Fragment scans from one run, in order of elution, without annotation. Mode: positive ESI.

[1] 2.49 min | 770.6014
57.0801 40; 58.0831 9; 59.0578 6; 69.0815 6; 70.0769 100
71.0974 5; 72.0931 25; 83.1009 5; 84.0939 19; 86.0731 4
86.1107 55; 87.0803 4; 87.1126 4; 88.0898 19; 89.0736 52
113.1004 6; 114.1100 26; 169.1132 4; 221.1871 4; 294.3661 28
312.3723 5; 397.3155 6; 444.4832 17; 445.4808 10; 446.4745 5
482.4198 5; 532.5354 7; 533.5469 7

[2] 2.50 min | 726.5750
55.0650 8; 57.0796 22; 58.0760 10; 67.0689 5; 70.0773 100
71.0984 22; 72.0931 38; 73.0425 5; 79.0684 5; 84.0939 18
85.1014 5; 85.1141 9; 86.1113 28; 87.1137 12; 88.0906 21
89.0756 25; 101.1019 4; 112.0952 7; 114.1115 20; 115.1127 10
234.2157 5; 294.3690 10; 305.1157 5; 312.3756 6; 444.4817 6
488.5144 5; 489.5333 5; 532.5434 9

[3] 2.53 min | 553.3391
57.0071 11; 57.0466 74; 59.0217 42; 69.0417 11; 71.0199 100
84.9938 35; 110.9992 18

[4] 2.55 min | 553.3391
55.0308 35; 57.0474 74; 58.0427 22; 59.0473 17; 69.0038 11
69.0425 32; 70.0352 46; 71.0549 14; 83.0158 19; 84.9912 100
85.0634 20; 107.0367 7; 311.1552 13; 544.9174 39

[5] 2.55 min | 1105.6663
259.0193 4; 405.0169 100; 406.0186 11; 407.0299 32; 408.0313 6

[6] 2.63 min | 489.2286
77.0288 13; 79.0453 13; 91.0431 7; 103.0422 7; 105.0576 100
106.0602 11; 119.0333 5

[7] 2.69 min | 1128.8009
58.0625 1; 185.0442 1; 305.1557 1; 382.0540 1; 437.2216 1
449.7756 1; 525.0117 1; 580.3367 1; 983.6312 1; 996.7117 1
1128.7983 100

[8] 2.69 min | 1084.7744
83.0049 1; 119.0494 1; 128.0438 1; 202.0756 1; 238.1372 1
393.2067 1; 404.2195 1; 406.1816 1; 437.2431 1; 445.2621 1
569.3187 1; 1084.7732 100

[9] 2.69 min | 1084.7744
349.1794 1; 437.2285 1; 462.2620 1; 731.5333 1; 830.5768 1
1084.7712 100

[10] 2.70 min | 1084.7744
70.0630 1; 217.1011 1; 381.1129 1; 388.9258 1; 471.2868 1
643.5282 1; 691.3683 1; 714.5500 1; 1040.7323 1; 1084.7753 100

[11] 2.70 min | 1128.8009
305.1516 1; 429.7843 1; 492.2777 1; 655.2739 1; 846.6038 1
996.7239 1; 1128.7975 100

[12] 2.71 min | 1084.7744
217.1006 1; 261.1286 1; 348.1631 1; 526.2241 1; 759.5623 1
1063.6808 1; 1084.7738 100

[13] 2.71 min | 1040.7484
70.0628 1; 83.0828 1; 146.0746 1; 446.2551 1; 481.1776 1
626.4935 1; 1040.7463 100

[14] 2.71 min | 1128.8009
83.0106 2; 85.1029 1; 111.0414 1; 153.0934 1; 183.0591 1
234.1061 2; 270.1405 2; 273.1823 1; 438.1872 1; 569.3098 1
744.6597 1; 880.6230 1; 1128.7994 100

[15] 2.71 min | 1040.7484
58.0687 1; 70.0632 1; 109.0990 1; 171.0618 1; 227.9516 1
253.1770 1; 482.2905 1; 568.3213 1; 670.5050 1; 730.7173 1
1040.7449 100

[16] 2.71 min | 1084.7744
364.2016 1; 678.2285 1; 1084.7695 100

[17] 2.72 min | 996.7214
67.0158 1; 89.0558 1; 96.0533 1; 97.0995 1; 140.0851 1
349.1826 1; 526.2733 1; 627.4849 1; 802.5870 1; 996.7179 100

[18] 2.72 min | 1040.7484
271.2833 1; 692.5786 1; 1040.7479 100

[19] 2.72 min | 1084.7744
68.0232 2; 376.1578 1; 391.1930 1; 510.1374 1; 536.2871 1
670.5266 1; 736.5723 1; 778.5302 1; 780.6046 1; 802.6061 1
825.8454 1; 1068.6711 1; 1080.8038 1; 1082.9387 1; 1084.7682 100

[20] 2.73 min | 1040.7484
243.1222 1; 347.1722 1; 1038.8148 1; 1040.7485 100

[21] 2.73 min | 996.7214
84.0756 1; 86.0948 1; 217.1150 1; 254.2792 1; 391.1923 1
393.2059 1; 438.2047 1; 483.2610 1; 526.2788 1; 589.1595 1
626.4850 1; 714.5250 1; 996.7242 100

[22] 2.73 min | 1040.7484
72.0825 1; 171.0611 1; 249.0942 1; 259.1211 1; 279.2273 1
284.2605 1; 503.5583 1; 525.2674 1; 528.2121 1; 626.4846 1
627.4974 1; 1040.7487 100

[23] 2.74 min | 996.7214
121.1010 1; 217.1023 1; 234.1143 1; 305.1561 1; 316.1714 1
360.2033 1; 384.0459 1; 582.4671 1; 583.3670 1; 605.5040 1
690.3867 1; 692.5445 1; 846.6384 1; 996.7231 100

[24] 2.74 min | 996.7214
52.9971 1; 71.0827 1; 86.0700 1; 111.0436 1; 113.0561 1
115.0847 1; 174.1261 1; 324.3504 1; 331.1588 1; 375.2050 1
394.2211 1; 437.2347 1; 448.2440 1; 471.1659 1; 540.2955 1
670.5111 1; 714.5517 1; 745.4288 1; 996.7220 100

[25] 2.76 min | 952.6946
68.0227 1; 126.0653 1; 168.0758 1; 199.0918 1; 349.1844 1
360.2021 1; 393.2082 1; 419.2089 1; 438.2492 1; 446.9876 1
464.2783 1; 717.5522 1; 952.6921 100

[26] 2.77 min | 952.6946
74.0582 1; 171.0625 1; 217.0971 1; 360.2071 1; 437.2355 1
474.4458 1; 626.5026 1; 758.6174 1; 759.5458 1; 908.6506 1
952.6915 100

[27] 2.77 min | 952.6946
126.0672 2; 142.0567 1; 176.9920 1; 190.1198 1; 199.0918 1
322.3458 1; 331.1689 1; 332.1755 1; 536.3036 1; 582.4717 1
648.5292 1; 778.5978 1; 952.6925 100

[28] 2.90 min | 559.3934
157.0885 11; 158.0953 43; 171.1049 11; 172.1049 10; 182.0936 11
183.1004 10; 184.1110 25; 185.1194 8; 198.1283 100; 199.1326 56
200.1432 11; 214.1600 38; 219.0871 8; 221.1030 17; 275.1610 9
299.1568 12; 301.1707 11; 315.1866 34; 341.1975 28; 342.2082 13
344.2017 10; 355.2181 27; 356.2213 25; 357.2310 35; 371.2486 83
372.2491 31; 484.2768 15; 485.2758 8; 498.2861 21; 499.2969 25
513.3063 18; 514.3198 80; 515.3253 43; 516.3286 11; 528.3341 38
529.3397 16

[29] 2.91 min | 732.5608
52.9998 7; 57.0347 4; 67.0533 9; 71.0821 5; 83.0473 12
89.0615 12; 95.0457 9; 101.0551 14; 102.0889 4; 105.0672 11
122.9527 13; 127.0377 7; 149.0609 9; 155.0683 8; 164.1109 11
185.0716 5; 217.1021 13; 219.1745 19; 219.1912 13; 228.1228 10
261.1276 23; 262.1312 5; 296.1344 4; 328.1920 3; 371.2444 5
373.2271 7; 410.2267 5; 466.3846 4; 472.3521 5; 472.4123 4
472.4555 8; 494.4251 13; 516.3011 4; 583.4753 4; 688.5155 3
732.5552 100

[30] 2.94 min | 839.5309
219.1733 18; 220.1761 5; 317.1844 5; 403.1960 100; 404.1965 21

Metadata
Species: Antarctic bacteria
MS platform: Agilent QTOF
Project: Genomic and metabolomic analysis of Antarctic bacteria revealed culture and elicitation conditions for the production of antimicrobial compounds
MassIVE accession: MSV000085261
